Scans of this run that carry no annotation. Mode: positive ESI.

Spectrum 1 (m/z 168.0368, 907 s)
-----
88.997   82
97.031   70
97.080   110
102.130   84
109.004   57
109.073   177
123.081   84
125.084   268
126.981   55
139.100   67
149.077   50
151.009   870
151.087   102
152.016   97
153.134   35
168.036   1000
-----

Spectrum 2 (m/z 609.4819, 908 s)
-----
121.064   50
174.127   64
204.137   357
205.141   50
250.143   41
276.122   1000
277.125   171
294.132   496
295.135   114
350.195   412
351.197   88
-----

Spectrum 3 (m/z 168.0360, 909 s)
-----
89.062   74
108.997   69
109.074   74
110.058   52
111.041   68
123.076   64
124.086   183
125.080   174
125.100   84
126.073   178
131.086   65
139.093   59
149.046   43
150.063   142
151.010   1000
151.035   91
151.094   52
-----

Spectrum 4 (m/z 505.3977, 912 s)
-----
189.090   427
199.114   365
217.121   787
227.109   344
245.118   485
301.214   195
329.245   867
330.250   213
357.231   354
358.244   256
375.248   794
426.382   415
447.341   217
487.375   1000
488.377   560
489.417   805
490.412   282
503.384   315
-----

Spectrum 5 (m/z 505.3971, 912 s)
-----
143.090   297
181.101   175
189.089   647
217.128   396
227.106   218
245.112   593
263.129   228
301.213   491
329.247   468
357.245   310
375.247   461
426.375   737
427.380   184
487.373   1000
488.382   462
489.412   716
503.388   328
503.438   277
-----

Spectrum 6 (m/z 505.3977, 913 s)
-----
143.087   291
168.034   206
189.090   307
199.114   374
204.182   194
227.104   637
228.104   206
246.120   217
301.214   389
302.219   247
329.247   709
357.237   328
375.255   506
426.381   332
487.376   1000
489.418   749
489.478   203
503.375   284
-----

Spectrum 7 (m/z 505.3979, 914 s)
-----
189.093   216
193.156   151
217.120   194
227.105   439
228.111   169
245.122   130
263.129   130
301.214   521
329.247   549
357.247   320
375.253   505
426.378   155
487.379   1000
488.409   136
489.417   937
490.420   235
503.389   287
503.433   166
-----

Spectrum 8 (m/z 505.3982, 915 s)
-----
143.086   278
189.097   133
199.115   189
217.119   167
227.107   464
245.115   388
301.212   735
302.234   195
329.247   622
330.253   188
375.248   162
426.381   166
447.351   240
487.380   1000
488.387   132
489.411   416
490.419   279
503.397   197
-----

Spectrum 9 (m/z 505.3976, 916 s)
-----
143.087   143
168.037   100
189.090   229
199.110   154
227.106   437
245.116   269
264.132   102
301.212   573
302.215   196
329.249   556
330.247   108
357.233   230
375.256   146
376.252   153
447.382   105
487.376   1000
488.375   325
489.416   529
-----

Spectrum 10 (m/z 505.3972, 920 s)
-----
143.086   645
189.089   491
199.108   279
217.119   137
227.106   272
245.116   463
301.214   1000
302.218   211
329.244   502
357.245   289
375.253   351
426.379   213
427.390   344
487.378   874
488.382   411
489.417   419
490.426   178
505.403   122
-----

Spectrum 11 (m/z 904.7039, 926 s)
-----
688.625   159
689.633   59
706.634   1000
707.637   451
708.641   111
724.646   78
868.687   693
869.692   389
870.699   84
-----

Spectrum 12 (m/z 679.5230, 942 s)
-----
191.177   97
205.192   75
335.196   254
336.202   79
353.206   160
391.260   285
392.257   57
409.267   91
409.380   348
465.330   1000
466.334   248
521.394   548
522.395   163
549.388   115
577.454   60
595.470   72
605.444   66
679.528   501
-----

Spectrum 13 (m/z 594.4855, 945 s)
-----
95.086   59
109.101   214
123.116   87
135.117   76
137.132   105
149.131   126
163.148   96
177.161   83
191.178   343
192.181   52
203.178   124
205.194   240
217.194   119
219.210   74
271.243   76
301.287   198
409.381   1000
410.384   350
-----

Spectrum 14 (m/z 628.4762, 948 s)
-----
149.059   117
177.054   88
195.064   77
221.043   128
223.059   56
239.054   1000
240.058   98
241.070   307
257.064   74
295.117   501
296.120   77
297.131   260
313.126   382
314.129   58
369.189   239
371.204   149
425.251   152
481.315   174
-----

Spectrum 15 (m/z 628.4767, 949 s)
-----
149.060   141
177.054   94
195.064   100
221.044   139
239.054   1000
240.057   110
241.070   409
295.116   628
296.119   71
297.132   391
313.127   559
314.130   78
315.140   64
369.189   349
370.194   69
371.204   212
425.251   175
481.316   172
-----

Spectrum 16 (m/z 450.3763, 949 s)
-----
149.022   29
433.403   22
450.379   1000
-----

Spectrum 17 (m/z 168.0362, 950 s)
-----
89.066   91
95.048   53
109.002   82
109.072   118
124.086   68
125.095   121
126.065   52
140.105   57
149.075   45
150.067   109
151.012   1000
151.069   124
151.095   241
152.883   50
168.035   446
-----

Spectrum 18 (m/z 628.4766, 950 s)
-----
149.060   151
169.050   98
177.052   94
195.064   119
221.044   285
239.054   1000
240.057   119
241.070   654
295.116   714
296.121   115
297.131   533
313.126   560
315.142   193
369.189   524
370.192   139
371.204   297
425.253   139
481.316   175
-----

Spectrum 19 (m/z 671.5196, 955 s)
-----
123.114   190
217.198   343
233.082   194
242.281   197
260.248   188
261.072   222
279.087   537
280.086   818
281.087   191
297.094   1000
298.099   628
301.089   208
315.120   226
315.136   203
409.373   200
425.372   419
426.374   194
657.619   198
-----

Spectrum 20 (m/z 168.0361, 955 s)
-----
89.062   140
107.103   146
108.997   155
109.081   68
111.062   117
121.099   77
125.087   273
126.077   342
131.957   67
135.053   140
139.088   86
149.092   115
150.067   236
150.184   59
151.009   1000
151.087   160
152.109   90
168.034   397
-----

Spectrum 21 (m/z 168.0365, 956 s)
-----
79.938   54
83.984   68
85.120   81
98.071   75
107.088   57
124.085   139
125.069   160
126.071   76
127.013   49
127.064   66
139.088   62
141.055   95
150.057   167
151.009   1000
151.092   741
152.102   60
152.907   81
168.036   587
-----

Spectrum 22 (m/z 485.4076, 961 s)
-----
109.101   93
177.163   207
189.163   123
191.179   112
195.171   81
203.179   152
217.194   61
219.211   66
231.208   59
407.366   720
408.369   196
409.379   241
425.375   1000
426.379   403
427.385   80
447.357   90
465.367   101
485.407   286
-----

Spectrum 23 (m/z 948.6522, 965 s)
-----
219.172   88
429.191   249
485.253   425
486.254   116
541.316   775
542.321   261
595.251   221
596.260   77
597.377   138
651.315   432
652.325   131
653.441   76
707.376   485
708.381   227
763.439   478
764.445   224
788.647   245
948.653   1000
-----

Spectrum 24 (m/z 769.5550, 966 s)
-----
263.091   160
307.079   390
321.129   241
325.088   657
338.125   287
339.142   1000
340.142   110
353.171   143
381.154   846
382.153   176
398.140   149
399.164   106
451.273   133
581.405   368
610.577   97
623.427   199
767.587   107
769.559   742
-----

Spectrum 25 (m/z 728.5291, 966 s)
-----
237.075   159
255.084   112
279.084   433
297.095   529
298.098   93
336.144   88
353.158   1000
354.161   198
367.210   88
409.221   251
410.220   86
465.283   134
539.356   264
540.357   92
595.418   92
651.480   115
666.527   122
667.536   73
-----

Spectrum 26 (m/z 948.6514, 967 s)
-----
219.172   116
429.190   231
485.255   350
486.256   126
541.315   731
542.319   167
595.249   180
596.253   94
597.380   105
651.315   324
652.321   125
707.376   509
708.384   184
763.442   529
764.442   207
788.649   357
789.652   98
948.653   1000
-----

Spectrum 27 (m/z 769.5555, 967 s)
-----
307.079   373
321.137   104
325.091   611
338.123   178
339.142   1000
340.143   114
381.155   815
381.201   86
382.154   153
399.163   130
451.262   145
469.277   141
493.281   96
511.289   137
581.398   191
623.412   187
624.409   98
769.552   309
-----

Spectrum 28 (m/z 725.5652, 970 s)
-----
246.148   140
279.083   346
290.138   132
297.095   470
318.131   128
336.142   1000
337.145   183
353.157   749
392.204   912
393.207   237
409.219   311
410.216   192
465.281   229
466.277   371
522.340   217
539.356   255
578.404   124
651.480   141
-----

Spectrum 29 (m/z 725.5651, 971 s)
-----
237.075   129
246.148   122
279.083   272
290.137   172
297.094   375
334.128   107
336.142   1000
337.146   201
353.157   611
392.206   854
393.204   133
409.220   232
410.216   233
465.281   157
466.277   304
522.339   161
539.358   189
651.482   154
-----

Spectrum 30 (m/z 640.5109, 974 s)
-----
156.064   160
181.049   247
202.070   118
209.079   145
211.059   230
229.068   570
253.069   1000
268.188   161
296.184   105
309.131   667
314.194   215
327.141   149
341.193   153
383.204   325
426.318   548
427.323   128
510.376   183
640.512   152
-----

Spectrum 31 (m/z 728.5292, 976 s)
-----
237.074   76
239.090   1000
257.100   300
279.084   206
297.095   292
299.111   287
336.143   143
337.145   82
353.158   388
369.227   153
392.208   79
409.218   142
429.247   89
465.284   150
466.285   76
539.356   167
541.372   223
651.485   167
-----

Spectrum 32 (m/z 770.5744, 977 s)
-----
235.094   50
261.074   48
263.091   107
279.086   94
307.080   532
308.081   76
325.090   1000
326.092   171
381.152   667
382.159   129
399.162   98
437.215   105
493.279   81
511.289   146
623.409   177
624.416   61
-----

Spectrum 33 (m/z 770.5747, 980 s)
-----
235.094   51
261.072   57
263.089   80
279.086   80
307.079   500
308.084   59
325.090   1000
326.095   158
343.100   43
381.153   762
382.156   159
399.165   123
437.217   96
493.279   84
511.286   167
512.285   53
623.414   188
624.415   80
-----

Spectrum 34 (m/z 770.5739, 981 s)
-----
235.094   60
261.076   44
263.092   82
279.087   128
307.079   522
308.084   91
325.091   1000
326.093   192
343.100   59
381.153   999
382.156   237
399.163   201
437.215   63
493.282   77
511.289   208
512.296   69
623.415   198
624.416   88
-----

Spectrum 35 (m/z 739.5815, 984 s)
-----
251.091   77
269.100   90
306.132   131
308.148   1000
309.151   186
381.225   44
420.274   93
550.409   235
551.413   76
-----

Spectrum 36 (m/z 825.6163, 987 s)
-----
332.148   55
334.163   250
350.158   116
352.175   1000
353.178   217
374.159   68
392.168   70
448.232   122
462.286   45
464.301   286
465.304   80
504.294   44
524.325   41
576.424   57
634.430   56
636.447   82
825.618   84
-----

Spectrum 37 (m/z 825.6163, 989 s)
-----
332.149   47
334.164   375
335.168   84
350.158   73
352.175   1000
353.178   181
448.234   54
464.300   321
465.304   88
524.322   68
576.423   71
636.446   106
637.448   44
748.573   46
825.618   95
-----

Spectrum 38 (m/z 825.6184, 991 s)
-----
334.163   332
335.166   64
350.159   55
352.175   1000
353.178   197
464.300   332
465.303   74
524.322   67
576.425   70
636.448   99
637.449   42
748.572   48
825.617   123
-----

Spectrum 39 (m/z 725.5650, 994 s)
-----
208.130   46
250.142   686
251.145   91
294.133   1000
295.136   187
312.143   357
313.148   52
406.258   127
407.264   41
424.269   157
512.361   75
536.394   168
537.396   70
-----

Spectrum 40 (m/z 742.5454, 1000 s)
-----
251.091   397
252.095   51
269.101   1000
270.104   141
308.148   521
309.151   255
311.113   82
326.160   122
327.162   72
381.227   434
382.230   111
423.236   55
438.285   94
439.288   83
441.247   57
493.354   68
551.414   68
553.373   147
-----

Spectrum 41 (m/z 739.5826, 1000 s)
-----
251.090   83
269.101   183
290.137   50
306.133   62
308.149   1000
309.151   187
324.145   45
326.159   281
327.160   44
381.227   90
420.273   60
438.284   226
439.289   62
550.410   173
551.414   67
-----

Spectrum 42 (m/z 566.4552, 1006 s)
-----
111.080   61
119.085   81
147.080   472
148.083   46
205.194   108
385.346   1000
386.350   294
-----

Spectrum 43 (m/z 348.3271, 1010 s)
-----
71.088   146
83.089   230
107.068   113
137.129   112
230.141   1000
231.139   271
239.236   214
248.154   367
286.317   122
290.162   893
307.191   160
313.264   199
314.280   133
319.124   171
329.295   127
331.186   148
331.243   112
333.295   141
-----

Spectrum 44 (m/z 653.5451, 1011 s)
-----
161.059   41
179.070   48
192.138   43
207.064   111
225.075   1000
243.085   388
262.106   198
264.122   454
265.125   75
280.117   232
281.120   54
282.132   308
283.136   49
355.210   331
392.242   58
394.257   63
467.337   198
579.462   42
-----

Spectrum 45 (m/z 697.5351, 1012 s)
-----
149.134   151
191.178   184
203.176   166
225.072   486
231.209   189
243.090   171
264.122   435
282.136   565
283.112   189
394.254   135
397.382   481
398.389   186
409.383   789
410.380   234
411.393   175
439.276   142
695.554   304
697.533   1000
-----

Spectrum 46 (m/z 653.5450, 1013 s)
-----
190.121   45
192.138   87
225.075   247
243.085   47
264.123   1000
265.125   176
280.117   50
282.133   702
283.135   119
337.200   77
355.210   54
394.258   168
395.262   41
467.336   62
-----

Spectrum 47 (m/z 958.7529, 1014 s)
-----
259.206   75
276.231   69
277.216   73
294.241   67
742.670   185
743.675   105
760.682   1000
761.684   514
762.690   112
778.696   61
922.732   500
923.739   318
924.734   77
-----

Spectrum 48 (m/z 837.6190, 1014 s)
-----
346.164   548
347.166   86
364.174   1000
365.177   227
406.184   62
476.299   456
477.304   133
536.321   119
537.325   41
588.424   74
648.447   159
649.450   86
760.566   64
761.583   50
837.621   149
-----

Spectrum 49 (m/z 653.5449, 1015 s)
-----
190.121   43
192.138   93
207.064   41
225.075   447
243.085   81
264.122   1000
265.125   171
280.115   49
282.132   736
283.135   116
337.199   140
355.209   115
394.258   158
395.260   40
467.336   106
-----

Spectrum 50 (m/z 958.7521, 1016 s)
-----
259.204   64
276.231   62
277.218   52
294.242   44
742.669   183
743.672   100
760.681   1000
761.684   504
762.689   98
778.689   62
922.734   496
923.738   299
924.739   74
-----

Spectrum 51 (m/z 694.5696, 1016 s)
-----
102.092   199
135.117   166
161.128   156
177.114   152
192.149   202
231.207   150
251.163   296
264.123   498
282.128   213
321.164   169
397.380   182
409.382   534
419.236   178
622.362   224
677.436   847
678.441   391
692.507   186
694.573   1000
-----

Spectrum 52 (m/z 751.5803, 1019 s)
-----
302.136   61
320.149   1000
321.151   201
338.158   383
339.161   75
450.285   325
451.287   76
562.411   170
563.412   58
674.535   57
-----

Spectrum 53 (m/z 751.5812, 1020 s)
-----
302.136   54
320.148   1000
321.151   194
338.159   323
339.160   56
432.273   43
450.284   308
451.287   80
562.410   168
563.414   63
674.533   49
-----

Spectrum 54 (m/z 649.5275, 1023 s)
-----
109.101   52
147.081   82
163.146   54
165.093   58
190.120   56
191.179   103
203.179   68
217.195   62
262.105   991
263.110   74
280.116   1000
281.119   93
392.240   186
407.364   84
409.380   312
410.381   52
425.375   88
504.369   54
-----

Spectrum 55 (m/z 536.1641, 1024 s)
-----
149.045   83
167.055   231
239.094   86
281.050   187
297.080   79
299.059   1000
300.062   265
301.057   75
359.026   77
415.036   251
416.034   83
503.107   441
504.105   221
505.102   129
519.138   246
520.138   182
521.138   79
536.163   234
-----

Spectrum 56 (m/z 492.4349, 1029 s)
-----
107.049   113
149.059   275
167.069   176
171.014   45
239.111   41
419.352   185
420.355   54
475.398   1000
476.400   422
477.402   143
-----

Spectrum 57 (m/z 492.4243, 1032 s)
-----
457.386   45
467.384   47
475.398   1000
476.400   431
477.399   106
-----

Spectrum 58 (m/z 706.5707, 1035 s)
-----
95.088   99
109.102   78
123.115   61
137.132   42
149.131   75
177.161   82
189.160   42
191.180   253
203.177   104
205.194   188
217.193   107
271.245   78
276.121   45
294.129   48
409.381   1000
410.387   290
706.567   150
-----

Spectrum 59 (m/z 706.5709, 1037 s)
-----
109.102   105
137.132   41
149.132   78
177.164   59
189.159   43
191.178   202
203.178   131
205.193   149
217.197   83
229.193   72
231.207   61
259.245   44
271.242   68
409.382   1000
410.384   260
-----

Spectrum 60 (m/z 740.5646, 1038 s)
-----
291.121   58
309.132   1000
310.134   179
421.259   50
439.269   46
463.269   70
481.280   49
551.395   128
-----

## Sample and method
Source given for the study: eudicotyledons
Instrument: Maxis II q-TOF
Preparation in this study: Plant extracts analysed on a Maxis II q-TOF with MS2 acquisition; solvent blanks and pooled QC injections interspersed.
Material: main branch
Dataset: Various plant parts
